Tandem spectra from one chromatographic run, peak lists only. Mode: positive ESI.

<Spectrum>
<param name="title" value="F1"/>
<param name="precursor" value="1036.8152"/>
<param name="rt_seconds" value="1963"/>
<mz>265.2417 309.2738 339.3298 353.2765 383.3093 397.3657 441.3026 485.4297 529.4233 767.5674 1017.7000 1018.7297 1019.6482 1020.7953</mz>
<intensity>4 4 3 4 4 3 3 3 3 4 100 44 30 10</intensity>
</Spectrum>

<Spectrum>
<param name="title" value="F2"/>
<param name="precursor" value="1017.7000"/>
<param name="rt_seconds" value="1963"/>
<mz>221.2269 265.2097 309.3150 337.3633 353.3562 397.3843 441.3732 485.4554 529.3403 573.4544 603.3369 617.5066 709.6987 767.6518 797.5881 823.5843 841.6970 867.4088 885.7692 929.6650 930.6762 973.6788</mz>
<intensity>25 47 67 27 61 50 32 46 48 35 35 29 25 100 26 27 23 24 30 62 28 69</intensity>
</Spectrum>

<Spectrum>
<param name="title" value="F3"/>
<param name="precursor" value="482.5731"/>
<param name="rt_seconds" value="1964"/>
<mz>197.2098 214.1908 215.2205 395.4317 396.4843 413.4719 447.5241 464.5003 465.4727 466.4472 472.2688</mz>
<intensity>7 31 3 25 5 34 5 100 63 11 4</intensity>
</Spectrum>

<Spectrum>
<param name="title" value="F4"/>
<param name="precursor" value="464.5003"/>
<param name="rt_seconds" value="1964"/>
<mz>283.2604 393.4489 394.4839 396.4218 421.6625 447.4544 448.5294</mz>
<intensity>6 38 10 13 3 100 30</intensity>
</Spectrum>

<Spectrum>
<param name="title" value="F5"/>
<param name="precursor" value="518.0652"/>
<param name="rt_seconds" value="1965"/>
<mz>133.0384 177.0971 221.2007 243.3047 251.7209 265.1698 273.8491 295.6762 339.2895 354.7334 376.6619 384.4480 385.4457 392.9181 393.8586 397.3082 474.1736 496.0796 503.4298</mz>
<intensity>9 9 18 14 21 6 9 8 4 5 6 80 8 100 6 4 4 7 8</intensity>
</Spectrum>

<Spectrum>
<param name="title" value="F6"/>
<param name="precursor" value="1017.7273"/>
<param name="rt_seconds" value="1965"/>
<mz>221.1767 265.2495 309.3029 337.3845 339.3903 353.2089 383.0928 397.1637 425.4957 441.3447 485.4315 529.3593 573.4500 617.4868 661.7139 665.5543 767.5522 885.7767 911.4891 929.7236 930.7065 973.7002</mz>
<intensity>22 47 76 25 70 46 54 42 33 47 63 42 34 48 24 21 100 32 19 73 19 66</intensity>
</Spectrum>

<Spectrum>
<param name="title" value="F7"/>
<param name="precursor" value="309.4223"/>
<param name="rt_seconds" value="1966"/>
<mz>69.0494 79.0187 83.1134 93.1312 95.1020 105.1068 119.1542 125.0700 135.0485 147.1609 149.1662 151.0696 161.1693 163.1135 179.1554 191.1486 203.2010 209.2206 217.2764 221.1434 227.1838 273.2292</mz>
<intensity>32 10 100 10 69 10 32 15 27 43 31 39 37 18 27 17 16 7 15 20 13 37</intensity>
</Spectrum>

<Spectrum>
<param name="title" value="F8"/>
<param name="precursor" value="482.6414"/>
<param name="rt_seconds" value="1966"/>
<mz>197.1223 214.2242 393.3875 395.3468 396.4534 413.3980 414.4856 447.5065 464.5077 465.4493 466.5024 472.2297</mz>
<intensity>8 31 3 23 7 32 9 5 100 61 13 3</intensity>
</Spectrum>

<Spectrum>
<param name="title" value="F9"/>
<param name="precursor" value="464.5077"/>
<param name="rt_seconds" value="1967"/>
<mz>283.3112 393.4648 394.4771 396.4577 421.6971 445.4628 447.4673 448.5169</mz>
<intensity>5 34 10 13 3 3 100 30</intensity>
</Spectrum>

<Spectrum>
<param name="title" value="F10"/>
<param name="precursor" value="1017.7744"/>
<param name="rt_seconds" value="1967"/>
<mz>265.3103 267.2375 309.1621 339.2087 353.2659 383.2852 397.3303 399.2944 441.3628 485.4011 529.3699 559.5490 573.5943 661.6559 691.4437 754.0252 767.5582 768.5305 823.6048 885.6653 929.7703 973.7100</mz>
<intensity>30 20 48 60 70 70 46 25 32 46 31 25 49 24 25 23 100 22 21 23 59 86</intensity>
</Spectrum>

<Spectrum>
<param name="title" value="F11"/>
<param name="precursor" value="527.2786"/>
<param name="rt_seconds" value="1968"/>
<mz>393.0228 517.9645 518.6334 519.6868</mz>
<intensity>9 100 75 10</intensity>
</Spectrum>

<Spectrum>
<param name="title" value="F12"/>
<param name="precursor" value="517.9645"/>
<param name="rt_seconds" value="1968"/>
<mz>133.1639 177.1851 199.2565 208.2651 221.2431 229.7383 243.0902 265.2810 309.2100 339.2996 340.4204 353.1877 354.9005 377.0083 383.2894 384.2669 384.9553 392.7723 420.7655 474.0803 495.8742 503.4129</mz>
<intensity>10 11 15 3 19 19 10 7 5 7 5 3 7 12 5 85 30 100 3 5 4 6</intensity>
</Spectrum>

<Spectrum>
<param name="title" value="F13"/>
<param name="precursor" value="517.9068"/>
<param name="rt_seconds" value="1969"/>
<mz>133.1014 177.1433 199.2505 221.0997 251.7489 265.2233 273.8488 287.2731 309.2333 339.3428 340.3724 353.1477 354.9946 376.9031 383.3383 384.3218 384.9431 392.9574 393.8723 473.9295 496.0398 503.5313</mz>
<intensity>9 9 12 16 20 8 8 3 4 6 3 3 8 9 3 81 20 100 3 4 5 8</intensity>
</Spectrum>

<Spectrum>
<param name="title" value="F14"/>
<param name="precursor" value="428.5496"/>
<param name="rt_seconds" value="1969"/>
<mz>309.3714 310.3188 311.3631 382.3690</mz>
<intensity>100 19 11 5</intensity>
</Spectrum>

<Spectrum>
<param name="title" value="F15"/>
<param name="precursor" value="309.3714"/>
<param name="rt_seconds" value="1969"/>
<mz>91.0212 101.1290 105.0988 109.1120 122.0778 135.0858 148.1287 157.1780 161.1671 165.2126 175.2242 203.2406 213.2636 217.0290 248.2695 275.2812 293.3621</mz>
<intensity>32 7 14 38 38 36 7 13 56 46 78 25 13 20 16 24 100</intensity>
</Spectrum>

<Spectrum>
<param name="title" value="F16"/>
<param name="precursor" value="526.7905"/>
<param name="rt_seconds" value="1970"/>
<mz>393.0032 518.0149 519.5844</mz>
<intensity>12 100 5</intensity>
</Spectrum>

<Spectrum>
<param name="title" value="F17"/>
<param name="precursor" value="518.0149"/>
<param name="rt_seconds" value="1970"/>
<mz>133.1497 177.1808 199.1037 221.2587 229.7831 243.1277 243.7797 265.2800 295.8023 332.9548 340.3649 353.2964 354.8927 376.9946 384.4684 385.4443 392.9138 393.9591 474.1246 495.9695 503.4728</mz>
<intensity>7 8 8 16 15 8 3 9 9 4 4 3 6 7 79 5 100 4 6 4 6</intensity>
</Spectrum>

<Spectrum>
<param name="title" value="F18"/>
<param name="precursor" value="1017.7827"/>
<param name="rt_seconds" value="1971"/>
<mz>221.2466 265.2706 293.3004 309.3605 339.2519 353.2909 383.1802 397.3320 441.3106 485.3384 529.4424 573.4124 617.4075 661.4694 665.5544 767.5837 797.5668 885.6854 929.6409 930.7592 973.6785 974.6525</mz>
<intensity>31 39 20 79 77 58 48 67 38 64 72 36 46 36 23 100 25 38 84 21 79 27</intensity>
</Spectrum>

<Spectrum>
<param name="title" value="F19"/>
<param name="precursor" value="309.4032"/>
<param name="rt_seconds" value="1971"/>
<mz>81.1171 87.1067 93.0217 99.1101 105.1363 111.1454 118.9722 119.9733 121.1374 124.8553 127.0093 135.1688 147.1386 149.1019 161.1765 163.1799 166.9737 175.1788 177.1924 198.8583 205.1396 245.1248</mz>
<intensity>61 15 57 15 18 64 19 9 86 33 13 100 35 18 50 51 10 71 35 10 16 26</intensity>
</Spectrum>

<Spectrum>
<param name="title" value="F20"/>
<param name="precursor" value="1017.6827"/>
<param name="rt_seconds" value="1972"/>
<mz>221.2376 265.1920 309.2777 353.2289 383.3911 397.3566 441.3127 485.3178 529.4023 573.4384 603.4167 617.5001 647.5849 661.6284 709.4538 735.6929 767.5174 885.9106 929.6664 930.6159 973.6796 974.7473</mz>
<intensity>36 59 68 53 39 45 49 56 42 33 23 26 21 22 28 29 100 25 76 21 98 45</intensity>
</Spectrum>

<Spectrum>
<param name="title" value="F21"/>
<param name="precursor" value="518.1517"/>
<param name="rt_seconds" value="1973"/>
<mz>133.1061 177.1902 221.1763 229.7641 251.7658 265.1126 273.7640 287.1653 339.3826 340.3360 353.2363 355.0069 376.8490 383.3536 384.4425 385.4546 392.9623 393.8972 476.2946 496.1176 503.4615 509.4203</mz>
<intensity>8 7 13 16 23 8 9 3 5 5 5 5 7 4 88 5 100 5 4 5 4 4</intensity>
</Spectrum>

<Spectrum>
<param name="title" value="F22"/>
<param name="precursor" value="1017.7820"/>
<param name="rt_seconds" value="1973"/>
<mz>265.2466 293.1226 309.2856 337.2949 339.2729 353.3433 383.4176 397.3419 441.3684 443.4903 485.2126 529.2883 573.3279 661.4885 735.3765 767.7404 797.7710 885.8155 929.8193 930.7996 973.7214 974.8414</mz>
<intensity>65 30 68 23 70 67 34 75 76 24 61 74 64 33 28 100 28 30 54 33 73 29</intensity>
</Spectrum>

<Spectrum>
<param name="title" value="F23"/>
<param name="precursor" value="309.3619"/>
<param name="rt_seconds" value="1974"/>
<mz>67.0919 71.0888 85.0422 91.1145 93.1198 97.1118 105.1054 124.0497 137.1614 139.1119 147.1224 147.9576 151.1601 175.1293 178.1581 189.1723 235.7355 265.3183 273.2548 291.3320 309.3612</mz>
<intensity>10 14 6 5 14 82 15 9 30 24 53 11 22 22 18 17 7 9 5 31 100</intensity>
</Spectrum>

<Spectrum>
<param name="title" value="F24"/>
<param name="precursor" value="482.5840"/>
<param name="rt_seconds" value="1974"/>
<mz>214.2419 395.4080 396.4651 411.4972 414.5096 447.4339 448.4931 462.4572 463.4988 465.5457 466.5654</mz>
<intensity>48 41 10 4 14 10 3 5 6 100 18</intensity>
</Spectrum>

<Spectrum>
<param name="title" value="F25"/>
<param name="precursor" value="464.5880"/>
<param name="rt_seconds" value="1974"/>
<mz>283.3036 393.4332 395.4768 396.4576 446.4136 447.5135 448.5146</mz>
<intensity>7 43 41 14 4 100 34</intensity>
</Spectrum>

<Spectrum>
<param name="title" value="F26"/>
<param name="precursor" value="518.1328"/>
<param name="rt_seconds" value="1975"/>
<mz>133.0628 177.1944 199.2533 221.2113 229.7717 265.1793 273.8078 295.7668 339.3083 340.3729 353.2979 354.9044 377.0733 383.2411 384.4057 392.9131 397.3261 474.1913 495.9752 503.3414 509.3580</mz>
<intensity>9 10 10 13 12 5 7 8 4 4 4 7 9 5 82 100 4 3 4 5 4</intensity>
</Spectrum>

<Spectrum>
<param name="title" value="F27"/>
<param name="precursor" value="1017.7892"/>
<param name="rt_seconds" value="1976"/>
<mz>221.2209 265.3143 309.1580 339.3698 353.2459 354.2054 355.2791 383.3744 397.4120 399.3878 441.4957 485.4728 529.4187 559.4352 573.4261 617.4906 647.6756 709.6565 753.6081 767.5168 929.7194 973.6583</mz>
<intensity>39 37 43 64 49 17 23 55 33 20 42 41 29 25 34 40 24 17 19 100 59 55</intensity>
</Spectrum>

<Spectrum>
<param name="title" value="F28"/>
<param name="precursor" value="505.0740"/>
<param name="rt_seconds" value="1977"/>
<mz>177.1282 221.1862 229.8004 265.1475 273.8653 309.2672 313.2917 320.0213 341.7428 353.3371 357.3077 363.7004 375.3970 384.4727 385.4171 386.0783 392.8874 393.9595 460.9239 483.1142 496.3972 497.0348</mz>
<intensity>9 22 17 11 10 6 11 15 15 4 12 14 4 100 6 4 90 5 11 12 11 5</intensity>
</Spectrum>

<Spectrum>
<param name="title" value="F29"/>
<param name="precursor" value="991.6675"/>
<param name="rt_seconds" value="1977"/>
<mz>265.1752 309.2233 312.7729 353.2792 357.3175 397.3359 441.4250 485.3661 529.3311 573.3184 595.5709 617.4105 621.3243 639.5237 661.3302 683.6072 767.5060 797.5960 903.5972 904.6686 947.5807 948.4683</mz>
<intensity>40 59 27 58 100 52 52 60 35 46 23 24 20 25 31 24 69 21 54 27 40 36</intensity>
</Spectrum>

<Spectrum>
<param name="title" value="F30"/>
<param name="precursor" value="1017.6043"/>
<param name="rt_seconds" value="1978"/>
<mz>265.2185 309.3172 339.2560 353.2592 383.3115 397.3102 441.2811 485.4630 529.3026 573.3862 603.4638 617.5710 665.7529 679.7089 709.7418 735.5345 767.5721 885.6907 929.7991 930.6743 973.7493 974.7224</mz>
<intensity>92 47 66 63 100 33 43 57 61 54 25 25 25 30 37 36 63 38 51 26 84 38</intensity>
</Spectrum>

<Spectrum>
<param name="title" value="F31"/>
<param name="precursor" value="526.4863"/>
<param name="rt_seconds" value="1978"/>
<mz>173.1286 393.0041 518.1409 519.0471</mz>
<intensity>4 12 100 10</intensity>
</Spectrum>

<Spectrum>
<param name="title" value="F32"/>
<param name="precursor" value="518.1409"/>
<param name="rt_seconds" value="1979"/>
<mz>177.1725 199.1725 221.1820 243.2737 265.1382 287.3142 295.9224 309.2538 339.3706 353.1230 354.8036 376.7913 383.2867 384.4570 385.4466 392.7442 393.3696 393.9790 495.9682 503.4967</mz>
<intensity>9 11 20 15 4 4 10 3 6 3 4 8 6 85 5 100 22 4 4 8</intensity>
</Spectrum>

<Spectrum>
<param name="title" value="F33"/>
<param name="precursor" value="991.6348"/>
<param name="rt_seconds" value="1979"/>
<mz>221.1434 265.1487 309.1647 313.2823 353.3508 357.3158 397.3109 441.4103 485.5757 529.4113 573.3992 617.3394 661.3591 709.4594 767.6302 768.6386 815.6791 885.3862 903.7128 904.6754 947.5283 948.7480</mz>
<intensity>33 54 70 73 41 81 40 45 35 37 34 24 26 23 57 22 22 22 100 47 64 36</intensity>
</Spectrum>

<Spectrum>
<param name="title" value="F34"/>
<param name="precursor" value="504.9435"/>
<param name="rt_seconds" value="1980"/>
<mz>177.1709 207.8570 221.1391 243.2740 251.7416 265.2889 273.7199 287.1661 309.2523 313.2875 319.8312 341.8283 353.4003 357.2938 362.2590 363.9258 392.9412 393.9707 460.8231 476.3733 483.1140 496.3448</mz>
<intensity>10 10 19 10 21 9 9 3 6 11 16 11 3 11 4 20 100 6 11 4 11 13</intensity>
</Spectrum>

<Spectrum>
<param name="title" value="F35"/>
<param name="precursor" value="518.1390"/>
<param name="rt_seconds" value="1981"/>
<mz>133.1527 177.1966 221.2809 243.1931 251.8587 265.0601 309.1525 317.6561 339.4001 353.2805 354.9930 376.8990 383.3662 384.4489 385.4749 392.9545 393.9224 473.9068 495.8206 503.5203 509.3345</mz>
<intensity>9 7 17 11 21 5 5 4 6 5 10 11 5 91 6 100 6 3 5 4 4</intensity>
</Spectrum>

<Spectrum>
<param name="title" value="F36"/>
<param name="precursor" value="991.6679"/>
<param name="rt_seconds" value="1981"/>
<mz>265.2495 309.1977 313.2410 353.2303 357.2682 397.1955 441.2841 485.3232 529.3325 573.3474 617.4219 621.3242 683.5569 709.4290 727.7509 767.6199 815.7120 859.7304 903.7415 904.8608 947.7048 948.7712</mz>
<intensity>70 84 100 63 93 50 53 45 39 58 38 24 28 27 37 92 31 51 52 32 67 28</intensity>
</Spectrum>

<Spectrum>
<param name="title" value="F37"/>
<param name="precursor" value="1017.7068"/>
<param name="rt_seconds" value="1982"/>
<mz>221.2551 265.2790 267.2408 309.1948 339.2452 353.3636 355.2213 381.3943 383.3305 397.4163 441.4531 469.4188 485.5084 529.3710 573.5206 617.4557 661.4935 705.5291 767.5357 929.6829 930.7625 973.6129</mz>
<intensity>19 45 18 55 48 68 17 23 36 46 51 21 54 42 20 36 21 18 100 71 21 32</intensity>
</Spectrum>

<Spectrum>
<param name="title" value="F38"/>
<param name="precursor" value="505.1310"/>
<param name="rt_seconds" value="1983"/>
<mz>199.1560 221.2591 229.7473 243.2729 252.3185 265.2089 273.7976 286.9956 295.9026 309.3294 313.2585 319.9194 341.7833 357.1784 363.9510 375.1606 384.4632 392.7429 393.3866 461.0679 483.0584 496.5346</mz>
<intensity>8 15 15 9 5 11 6 4 4 5 12 15 13 13 21 4 100 65 20 12 11 15</intensity>
</Spectrum>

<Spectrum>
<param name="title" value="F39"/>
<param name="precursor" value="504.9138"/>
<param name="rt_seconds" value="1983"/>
<mz>133.1562 177.2013 207.8359 221.2683 243.2259 251.7565 265.1699 295.8600 309.2524 313.3061 319.7706 342.0391 353.3289 357.2741 363.9026 384.3087 385.0091 386.0330 392.9365 461.0540 482.9522 496.5732</mz>
<intensity>15 14 11 25 13 20 16 9 6 12 10 24 6 12 20 86 34 6 100 10 9 15</intensity>
</Spectrum>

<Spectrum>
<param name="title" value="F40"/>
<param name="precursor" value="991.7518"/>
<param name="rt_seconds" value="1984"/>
<mz>221.1709 265.1388 309.2438 313.3401 353.1967 357.2892 397.3508 399.2244 441.2866 485.4255 529.4443 533.3157 573.4638 617.3714 621.0766 661.2621 767.5301 859.7042 885.7057 903.7606 947.6441 948.8025</mz>
<intensity>24 34 40 70 60 100 52 22 37 49 28 23 46 52 26 26 58 27 27 77 56 31</intensity>
</Spectrum>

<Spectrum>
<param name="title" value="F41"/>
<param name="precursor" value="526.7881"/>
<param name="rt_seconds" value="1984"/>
<mz>173.1887 393.0094 393.9890 453.3861 517.9262 518.6741</mz>
<intensity>10 13 3 6 100 67</intensity>
</Spectrum>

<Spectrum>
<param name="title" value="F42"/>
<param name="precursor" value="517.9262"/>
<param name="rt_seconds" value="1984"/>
<mz>199.1577 243.1102 243.9480 251.7763 265.0783 273.7740 287.2180 295.6801 309.2262 332.8694 339.2606 353.2860 354.7456 376.8936 384.4536 385.4738 392.9340 393.9185 398.9414 420.7939 496.0346 503.4186</mz>
<intensity>9 10 3 23 4 9 4 7 3 4 4 4 6 8 83 4 100 3 3 3 7 9</intensity>
</Spectrum>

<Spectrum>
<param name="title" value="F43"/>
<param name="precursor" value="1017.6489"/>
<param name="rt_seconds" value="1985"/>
<mz>219.2144 221.2179 265.3183 309.3221 339.2858 353.3035 383.2463 397.3837 427.3534 441.3770 485.4321 515.9146 529.3522 573.4548 617.5656 647.4432 709.2902 754.6619 767.6337 768.4498 929.6093 973.7331</mz>
<intensity>26 52 57 70 94 65 71 58 24 55 54 30 55 36 38 35 39 34 100 32 100 79</intensity>
</Spectrum>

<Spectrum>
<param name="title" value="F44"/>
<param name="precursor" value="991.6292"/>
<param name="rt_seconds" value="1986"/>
<mz>221.2432 265.2743 309.3203 313.3316 353.1944 357.1498 397.3275 441.3108 485.4189 529.3723 665.4551 679.5821 683.5685 705.4172 709.6110 727.5807 767.5441 815.7057 841.3322 903.7906 947.7206 948.7393</mz>
<intensity>56 66 73 79 85 100 55 54 42 42 28 24 28 24 31 31 98 29 29 72 66 32</intensity>
</Spectrum>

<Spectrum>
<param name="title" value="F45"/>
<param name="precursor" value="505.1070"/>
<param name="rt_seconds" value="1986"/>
<mz>133.1403 177.1606 199.1752 221.2282 243.2041 251.7775 265.2126 273.8189 287.1806 309.1933 313.2826 319.9088 341.8556 357.1872 364.0504 384.4138 392.9268 460.8134 461.5463 483.1128 496.3685 497.1663</mz>
<intensity>12 11 10 23 10 16 9 6 5 4 12 16 18 14 18 100 85 7 5 10 12 4</intensity>
</Spectrum>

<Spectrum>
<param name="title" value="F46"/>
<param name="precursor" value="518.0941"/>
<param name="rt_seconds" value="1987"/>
<mz>133.0882 177.1423 199.1599 207.7807 221.2641 243.2984 265.2790 273.7106 309.3400 339.3167 353.1460 354.8296 376.7185 377.3448 383.3505 384.4525 385.4675 392.9369 474.0244 496.0828 503.4090 509.3152</mz>
<intensity>7 7 9 7 16 10 6 8 4 5 3 5 4 5 4 68 4 100 6 5 4 5</intensity>
</Spectrum>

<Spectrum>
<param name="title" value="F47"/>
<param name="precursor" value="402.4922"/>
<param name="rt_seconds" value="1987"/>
<mz>283.3248 284.2917 296.2904 297.3384 298.3719</mz>
<intensity>100 20 9 36 4</intensity>
</Spectrum>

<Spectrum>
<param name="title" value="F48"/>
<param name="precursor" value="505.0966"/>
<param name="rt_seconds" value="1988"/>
<mz>177.2081 199.1926 207.7957 221.1963 243.2826 251.7822 265.2294 273.8482 295.7143 313.2696 319.7780 340.0120 341.9767 357.3018 363.9227 384.2852 384.9496 385.8218 392.9604 460.9199 483.1112 496.5512</mz>
<intensity>13 10 10 24 17 21 13 9 8 12 14 5 25 13 18 79 33 7 100 7 13 19</intensity>
</Spectrum>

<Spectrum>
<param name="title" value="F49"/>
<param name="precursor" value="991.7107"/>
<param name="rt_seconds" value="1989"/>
<mz>221.1929 265.2609 309.2252 353.2390 357.2464 397.4030 441.3083 485.4243 529.4403 573.5783 617.4677 621.1760 639.4720 683.6664 753.3560 767.5512 772.6671 859.5213 903.7053 904.7387 947.6400 948.7181</mz>
<intensity>20 53 62 57 84 41 75 37 32 47 38 17 18 23 17 100 21 25 61 16 63 21</intensity>
</Spectrum>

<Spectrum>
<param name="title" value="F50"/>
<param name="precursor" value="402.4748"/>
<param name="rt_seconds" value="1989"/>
<mz>133.0763 240.1906 295.2272 306.9925 327.3185 329.3057 333.4019 335.2003 339.2408 343.2287 343.9947 355.7023 356.3575 358.4284 359.4271 366.8067 372.3792 383.3917 385.4659 386.4172 393.2274 400.4355</mz>
<intensity>6 7 5 24 7 9 5 7 52 14 8 12 15 43 4 12 6 34 100 14 14 40</intensity>
</Spectrum>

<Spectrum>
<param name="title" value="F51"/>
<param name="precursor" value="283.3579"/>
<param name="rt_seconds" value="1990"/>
<mz>81.1793 83.1373 95.2425 97.3132 121.3955 149.0667 150.3628 237.4260 238.4217 267.3203</mz>
<intensity>23 33 40 32 20 68 35 100 42 25</intensity>
</Spectrum>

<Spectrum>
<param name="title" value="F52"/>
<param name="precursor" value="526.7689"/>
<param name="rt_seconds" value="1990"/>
<mz>173.1186 393.0137 453.4015 509.5816 516.2364 517.9141 518.6277 519.5181</mz>
<intensity>13 15 6 5 4 100 56 3</intensity>
</Spectrum>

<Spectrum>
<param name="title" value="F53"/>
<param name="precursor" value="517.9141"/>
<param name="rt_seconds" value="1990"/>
<mz>133.0892 177.1947 199.1261 221.2081 229.7789 243.2579 251.7305 265.1719 273.7748 309.2655 332.9781 339.3433 340.2358 354.8703 376.8425 384.4091 392.9423 420.8395 473.9928 496.2646 503.3859</mz>
<intensity>7 7 8 13 13 12 17 6 9 3 4 6 3 7 7 81 100 3 4 7 7</intensity>
</Spectrum>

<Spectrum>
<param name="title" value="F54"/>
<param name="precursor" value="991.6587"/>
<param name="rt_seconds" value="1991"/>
<mz>221.2360 265.2627 309.3287 353.3875 357.2784 397.3763 441.2423 485.3992 529.2918 573.2870 595.4866 621.4582 661.4125 665.4686 683.6339 705.4466 709.4005 767.5963 859.6757 903.6470 904.7186 947.7667</mz>
<intensity>47 71 38 72 79 59 47 61 44 42 26 21 22 27 21 21 20 100 40 70 37 47</intensity>
</Spectrum>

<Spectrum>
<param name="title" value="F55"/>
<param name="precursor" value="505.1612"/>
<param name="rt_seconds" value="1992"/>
<mz>133.1743 177.1191 199.2193 221.2129 229.7435 243.1120 251.7261 265.1842 273.8400 295.7339 313.3291 319.9001 341.7893 357.2825 363.9441 384.3074 384.9934 392.7394 393.4545 460.9360 483.1059 496.3940</mz>
<intensity>14 13 14 27 22 14 25 11 15 7 13 17 18 12 19 97 27 100 36 9 12 19</intensity>
</Spectrum>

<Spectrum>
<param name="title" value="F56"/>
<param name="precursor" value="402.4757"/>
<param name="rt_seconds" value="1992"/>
<mz>283.3418</mz>
<intensity>100</intensity>
</Spectrum>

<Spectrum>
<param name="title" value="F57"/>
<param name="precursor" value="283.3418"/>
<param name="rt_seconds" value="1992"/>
<mz>68.9588 95.0759 96.2062 135.1902 154.3300 165.4093 218.9932 219.6121</mz>
<intensity>43 100 27 13 32 80 19 68</intensity>
</Spectrum>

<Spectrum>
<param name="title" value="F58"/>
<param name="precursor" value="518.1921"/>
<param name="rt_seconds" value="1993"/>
<mz>133.1488 177.1674 221.1548 221.8085 229.7775 243.2247 243.8650 251.7288 273.8196 287.3550 309.1853 339.3967 340.4112 354.7465 376.6653 383.3346 392.9256 393.9899 473.9483 496.0841 503.4581 509.6015</mz>
<intensity>10 8 18 5 19 14 4 28 10 3 3 5 7 4 14 5 100 14 5 5 10 4</intensity>
</Spectrum>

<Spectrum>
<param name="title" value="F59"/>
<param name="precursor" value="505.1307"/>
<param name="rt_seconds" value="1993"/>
<mz>133.1096 177.1884 207.7878 221.1107 221.9735 251.7934 265.1351 273.7143 295.7616 309.3425 319.8691 341.9415 353.1801 357.3120 363.7048 384.4427 392.9448 394.0092 407.6594 461.0111 483.1303 496.4701</mz>
<intensity>14 10 9 16 5 20 9 9 7 5 16 22 5 11 11 98 100 4 5 13 9 23</intensity>
</Spectrum>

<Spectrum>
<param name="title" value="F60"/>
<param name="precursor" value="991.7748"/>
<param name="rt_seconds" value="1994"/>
<mz>221.2759 309.2700 310.3532 353.2883 357.2275 397.3141 441.2637 485.2544 529.3259 573.5062 577.3753 617.4437 661.5975 709.5569 753.3737 767.6373 768.3813 859.7647 903.7409 904.6717 947.8325 948.6578</mz>
<intensity>38 73 22 55 100 51 52 52 52 34 27 34 27 18 24 68 21 30 59 27 52 19</intensity>
</Spectrum>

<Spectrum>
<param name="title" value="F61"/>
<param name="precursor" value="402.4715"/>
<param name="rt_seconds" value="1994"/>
<mz>120.1427 198.0393 265.1451 285.2988 299.3553 307.3449 308.2423 327.3424 334.9099 341.7427 343.0437 355.1034 356.1017 358.3447 374.2685 382.4500 383.4409 385.4006 386.3986 387.1688 400.3498 402.4772</mz>
<intensity>45 5 6 63 12 8 8 6 7 9 5 23 11 41 5 18 23 100 9 6 34 50</intensity>
</Spectrum>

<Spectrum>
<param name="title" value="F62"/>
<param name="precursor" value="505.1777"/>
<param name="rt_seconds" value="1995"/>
<mz>133.1097 199.1702 221.2204 229.7584 251.7966 265.3123 273.7507 277.1994 309.2934 313.2829 319.9586 341.9752 353.1568 357.2824 363.9622 375.3119 384.4310 392.9508 461.0056 482.8582 487.3142 496.6899</mz>
<intensity>16 9 19 19 20 7 11 6 7 11 15 19 7 12 19 5 97 100 12 6 6 18</intensity>
</Spectrum>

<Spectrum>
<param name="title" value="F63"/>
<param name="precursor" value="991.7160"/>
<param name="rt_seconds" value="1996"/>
<mz>221.1963 265.3136 309.3828 313.2994 353.3331 357.2349 397.3122 441.2645 485.3150 529.2896 573.3185 574.3427 621.4229 661.3992 709.1789 767.4431 768.4377 859.6650 860.8702 903.6245 904.7649 947.7355</mz>
<intensity>27 37 68 65 51 91 52 55 48 51 37 31 35 33 23 81 29 27 29 80 24 100</intensity>
</Spectrum>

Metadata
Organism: Halalkaliarchaeum desulfuricum
Mass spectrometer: LTQ XL
Run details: material: archaeal biomass lipid extract; setting: hypersaline lake isolate
Dataset: Lipidome of archaea From Hypersaline Lakes2
Repository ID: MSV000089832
